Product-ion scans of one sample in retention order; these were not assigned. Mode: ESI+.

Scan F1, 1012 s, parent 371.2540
++++, 60-100%: 241.061 297.061 353.144
++, 5-25%: 224.028 242.033 269.047 298.068 354.082
+, 0-5%: 251.094 324.095

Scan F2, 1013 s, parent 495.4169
++++, 60-100%: 362.111 404.118
+++, 25-60%: 436.112
++, 5-25%: 363.091 405.127 437.175

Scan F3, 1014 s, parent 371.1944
++++, 60-100%: 241.032 297.061 353.146
++, 5-25%: 250.970 269.021 270.108 298.027 317.211 323.108 354.172
+, 0-5%: 223.960 259.103 265.148 301.148 316.248

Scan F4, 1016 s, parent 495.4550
++++, 60-100%: 362.112 404.111
+++, 25-60%: 363.064 405.121 436.153
++, 5-25%: 394.162 437.081

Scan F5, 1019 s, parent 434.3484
++++, 60-100%: 237.065
++, 5-25%: 238.048 295.098

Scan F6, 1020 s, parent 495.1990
++++, 60-100%: 362.098 404.123
+++, 25-60%: 436.132
++, 5-25%: 363.105 405.139

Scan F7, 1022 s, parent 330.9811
++++, 60-100%: 261.117
+++, 25-60%: 224.992 243.023 270.112 276.960 285.102 289.022 303.069 312.191
++, 5-25%: 229.073 241.929 284.242 286.899 303.200 311.897 313.171

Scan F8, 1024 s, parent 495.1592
++++, 60-100%: 362.092 404.128
+++, 25-60%: 436.135
++, 5-25%: 363.109 437.173
+, 0-5%: 405.078

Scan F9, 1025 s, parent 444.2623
++++, 60-100%: 426.228
+++, 25-60%: 211.022 225.010 229.107 267.104 281.243 285.103 314.024 378.711 399.055 425.269 426.505 427.285
++, 5-25%: 231.156 247.101 274.055 279.961 285.313 307.117 309.218 400.009 430.742

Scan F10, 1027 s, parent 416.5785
++++, 60-100%: 399.241
+++, 25-60%: 211.064 255.187 256.041 260.180 266.086 273.033 278.929 285.192 287.986 306.054 345.275 370.123 380.169 381.354 398.173 407.711 410.430
++, 5-25%: 235.117 296.999 304.103 339.148

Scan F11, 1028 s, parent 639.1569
++++, 60-100%: 620.234 621.332
+++, 25-60%: 576.266
++, 5-25%: 298.211 358.083 358.282 378.122 409.183 430.141 451.209 457.342 460.125 475.389 488.203 493.143 508.307 508.652 518.091 565.902 579.382 593.170 594.089

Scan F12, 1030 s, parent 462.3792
++++, 60-100%: 241.113 255.176 283.143 443.281
+++, 25-60%: 209.124 227.111 245.127 265.134 301.258 425.394 444.208
++, 5-25%: 201.158 211.134 214.102 225.160 229.123 231.062 239.146 242.184 314.778 416.273 445.204

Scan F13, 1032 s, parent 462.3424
++++, 60-100%: 241.124 255.182 283.219
+++, 25-60%: 209.094 213.127 227.054 229.166 230.125 237.196 245.185 265.165 284.173 425.307 443.307 444.331 446.149
++, 5-25%: 232.012 257.223 301.207 398.235 419.304 445.193

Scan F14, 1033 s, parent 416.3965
++++, 60-100%: 255.186 267.186 285.215 397.319
+++, 25-60%: 201.143 215.061 227.191 239.139 253.071 257.245 268.174 286.118 398.143
++, 5-25%: 211.067 213.149 229.122 256.170 280.086 295.198 298.115 317.183 399.114

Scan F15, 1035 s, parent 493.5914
++++, 60-100%: 439.375 457.372
+++, 25-60%: 440.367 458.356 475.345
++, 5-25%: 319.225 337.197 338.302 422.383 476.316
+, 0-5%: 423.362

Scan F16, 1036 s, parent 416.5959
++++, 60-100%: 267.180 398.238
+++, 25-60%: 285.195
++, 5-25%: 211.022 213.084 215.138 225.140 227.174 229.105 236.898 239.117 243.157 252.117 253.121 255.177 257.182 258.210 295.230 302.148 317.116 374.202 399.123

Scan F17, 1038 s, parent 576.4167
++++, 60-100%: 544.351 558.412
+++, 25-60%: 204.136 545.355 559.394
++, 5-25%: 205.098 488.275 544.576
+, 0-5%: 255.183 380.329 413.377 502.286 516.296 559.549

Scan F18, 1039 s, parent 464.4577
++++, 60-100%: 255.159 267.185 285.194
+++, 25-60%: 201.164 211.121 229.133 239.141 243.163 257.171 445.176 446.176
++, 5-25%: 212.113 215.194 225.134 227.135 241.189 256.203 268.082 286.180 303.208 433.148 447.171

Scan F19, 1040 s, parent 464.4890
++++, 60-100%: 255.154 267.167
+++, 25-60%: 211.131 225.111 257.168 285.171
++, 5-25%: 201.138 203.174 212.082 218.117 224.086 227.070 229.134 239.093 241.144 243.128 256.157 286.199 324.992 328.161 446.023
+, 0-5%: 392.305

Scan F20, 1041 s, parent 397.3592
++++, 60-100%: 379.048
+++, 25-60%: 202.961 203.992 247.117 268.086 275.024 281.992 343.149 356.117 379.342 380.141
++, 5-25%: 234.166 259.898 265.992 267.054 323.253 337.117 338.179 355.117 361.086 364.086 378.178

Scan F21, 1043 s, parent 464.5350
++++, 60-100%: 267.182 285.214
+++, 25-60%: 225.126 229.099 239.108 243.152 255.159 257.224
++, 5-25%: 200.086 201.119 205.155 211.031 211.936 213.076 215.120 227.076 241.216 258.198 268.247 286.174 446.135 447.133

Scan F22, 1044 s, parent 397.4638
++++, 60-100%: 379.253
+++, 25-60%: 388.696
++, 5-25%: 243.774 250.117 253.023 261.086 262.148 273.117 275.775 284.023 285.961 295.087 311.056 313.086 317.992 319.180 337.133 338.162 352.148 355.183 361.134 361.316

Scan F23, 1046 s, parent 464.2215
++++, 60-100%: 255.191 267.171
+++, 25-60%: 211.080 225.130 229.109 257.205 285.198 445.202 446.158
++, 5-25%: 201.045 213.117 215.140 227.173 243.142 244.176 268.130 286.183 290.211 387.023 417.180 427.226 447.241

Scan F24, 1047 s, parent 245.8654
++++, 60-100%: 217.086

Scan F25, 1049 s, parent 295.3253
++++, 60-100%: 249.149 251.148 251.961
+++, 25-60%: 217.961 277.117
++, 5-25%: 221.049 286.230

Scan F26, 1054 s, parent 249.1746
++++, 60-100%: 229.991

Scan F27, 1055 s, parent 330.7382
++++, 60-100%: 286.024 312.086
+++, 25-60%: 200.073 207.086 216.023 241.992 243.977 294.093 302.045 313.201
++, 5-25%: 202.992 228.022 243.054 248.054 271.085 273.148 276.116 284.166 295.148 305.179 320.117
+, 0-5%: 252.117

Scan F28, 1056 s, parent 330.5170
++++, 60-100%: 312.144
+++, 25-60%: 241.996
++, 5-25%: 212.024 215.116 223.023 225.929 251.930 268.117 268.992 270.113 271.055 286.092 315.148
+, 0-5%: 260.085

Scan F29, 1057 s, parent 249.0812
++++, 60-100%: 229.992

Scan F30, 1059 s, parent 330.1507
++++, 60-100%: 297.992 310.997
+++, 25-60%: 205.961 216.023 229.273 293.149 294.175 312.060
++, 5-25%: 200.026 227.992 240.055 241.989 243.083 244.114 255.242 256.927 265.052 268.211 270.085 272.085 283.148 283.992

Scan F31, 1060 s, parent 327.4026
++++, 60-100%: 202.992 304.023 309.055
+++, 25-60%: 310.143 317.711
++, 5-25%: 204.209 210.149 221.961 231.055 242.930 250.930 291.131 299.086 309.835
+, 0-5%: 258.051

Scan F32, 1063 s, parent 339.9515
++++, 60-100%: 217.920 279.088 295.023 322.261
+++, 25-60%: 210.053 220.054 222.054 225.117 255.033 282.992 293.085 304.212 321.117 330.148
++, 5-25%: 214.958 253.215 254.054 255.221 267.085 268.117 307.085 324.898

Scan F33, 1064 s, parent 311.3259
++++, 60-100%: 246.023 247.148 275.220
+++, 25-60%: 284.149 292.932 294.180
++, 5-25%: 237.021 251.051 293.145

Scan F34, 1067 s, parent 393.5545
++++, 60-100%: 259.120 375.162
++, 5-25%: 260.074 376.187
+, 0-5%: 379.251

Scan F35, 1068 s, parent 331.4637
++++, 60-100%: 313.141
+++, 25-60%: 273.153 287.128
++, 5-25%: 200.085 202.964 249.023 286.086 289.117 295.208 304.210
+, 0-5%: 271.024

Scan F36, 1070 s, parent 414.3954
++++, 60-100%: 256.056 397.127
+++, 25-60%: 214.037 251.159 396.316
++, 5-25%: 237.059 256.168 257.041 265.987 281.089 287.962 289.118 296.117 300.117 301.133 313.242 336.158 336.963 355.162 395.342 397.294 398.054

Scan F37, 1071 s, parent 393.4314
++++, 60-100%: 375.172
+++, 25-60%: 259.079
++, 5-25%: 260.101 376.138
+, 0-5%: 259.217

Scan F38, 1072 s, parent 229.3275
++++, 60-100%: 201.053

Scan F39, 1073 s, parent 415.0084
++++, 60-100%: 256.094 397.131
+++, 25-60%: 214.038 396.169
++, 5-25%: 204.117 211.023 215.055 253.151 257.029 277.930 279.150 280.962 316.054 326.117 343.367 352.367 378.305 379.278 383.117 386.148 395.805 396.381

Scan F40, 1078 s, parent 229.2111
++++, 60-100%: 210.992
++, 5-25%: 209.954

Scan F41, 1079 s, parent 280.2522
++++, 60-100%: 224.000 262.052
++, 5-25%: 204.957 206.012 212.023 219.992 234.089 261.162 263.102
+, 0-5%: 224.899

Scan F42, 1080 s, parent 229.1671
++++, 60-100%: 211.241
+++, 25-60%: 200.034

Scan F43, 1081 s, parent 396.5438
++++, 60-100%: 325.249 380.292 381.250
+++, 25-60%: 211.070 253.150 326.168 378.249 379.164
++, 5-25%: 204.150 206.023 224.054 242.147 261.031 285.046 305.054 326.406 336.117 350.118 354.219 366.246 368.129 386.149

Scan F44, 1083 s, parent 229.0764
++++, 60-100%: 200.145
+++, 25-60%: 210.179

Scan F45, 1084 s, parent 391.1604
++++, 60-100%: 345.205 372.116 373.137
+++, 25-60%: 303.154 330.248 354.376
++, 5-25%: 244.958 251.158 258.086 273.049 287.086 289.273 293.148 305.211 328.122 332.211 335.179 355.275 360.102 366.119 373.306 375.035

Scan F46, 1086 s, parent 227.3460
++++, 60-100%: 209.113

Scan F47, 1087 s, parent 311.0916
++++, 60-100%: 210.972
++, 5-25%: 208.054 212.086 228.931 230.118 247.961 254.117 285.022 293.125 295.107 295.984 297.032
+, 0-5%: 292.024

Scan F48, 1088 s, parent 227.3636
++++, 60-100%: 209.117

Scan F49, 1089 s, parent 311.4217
++++, 60-100%: 210.978
+++, 25-60%: 232.899
++, 5-25%: 212.001 228.958 230.143 251.275 259.054 275.148 294.148 295.024 296.055 297.086
+, 0-5%: 211.269 257.085 283.085

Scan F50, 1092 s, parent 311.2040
++++, 60-100%: 210.956
+++, 25-60%: 228.960 239.992 278.055 295.072
++, 5-25%: 211.210 214.773 224.936 229.903 236.114 242.992 292.147 296.100

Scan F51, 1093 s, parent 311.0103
++++, 60-100%: 210.952 228.939
+++, 25-60%: 292.075 292.899 295.180 296.086
++, 5-25%: 211.767 212.087 214.992 222.960 233.117 235.865 237.211 252.023 264.148 267.085 268.211 279.148 282.178 292.206

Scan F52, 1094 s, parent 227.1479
++++, 60-100%: 208.054 209.179

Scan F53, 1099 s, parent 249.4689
++++, 60-100%: 203.023 213.210
++, 5-25%: 205.115

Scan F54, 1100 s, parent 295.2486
++++, 60-100%: 277.172
+++, 25-60%: 213.012 214.055 214.842 234.867 251.117
++, 5-25%: 250.179 260.022 284.023

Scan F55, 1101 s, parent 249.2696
++++, 60-100%: 216.992
++, 5-25%: 221.299

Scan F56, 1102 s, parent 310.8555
++++, 60-100%: 200.930 229.070 283.062 292.071 293.086 300.961
+++, 25-60%: 211.016 222.211 230.218 253.054 263.867 265.118 273.992 297.149 297.992
++, 5-25%: 207.208 249.176 266.054 269.053 275.180 283.203 294.960

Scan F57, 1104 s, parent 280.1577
++++, 60-100%: 262.092
++, 5-25%: 207.930 232.992 251.023 262.329
+, 0-5%: 205.021

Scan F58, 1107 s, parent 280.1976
++++, 60-100%: 262.073
++, 5-25%: 207.898 262.320 263.117

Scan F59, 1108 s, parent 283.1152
++++, 60-100%: 264.006
++, 5-25%: 254.037 264.176 265.271

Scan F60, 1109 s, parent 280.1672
++++, 60-100%: 262.035
++, 5-25%: 244.984 261.055 263.009
+, 0-5%: 245.204

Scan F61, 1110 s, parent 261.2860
++++, 60-100%: 233.141
+++, 25-60%: 216.125

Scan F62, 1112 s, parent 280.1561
++++, 60-100%: 262.102
++, 5-25%: 261.036 263.046

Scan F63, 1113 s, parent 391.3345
++++, 60-100%: 373.144
+++, 25-60%: 257.077
++, 5-25%: 258.089 374.140

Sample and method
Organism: Salinispora
Instrument: amaZon X
Preparation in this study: Crude extracts of Salinispora cultures analysed by LC-MS/MS in positive mode on an amaZon X ion-trap instrument.
Method: positive mode, amaZon X ion trap
Material: crude extract of culture
Dataset: Salinispora species from Brazil
Tags: Salinispora, saliniketal
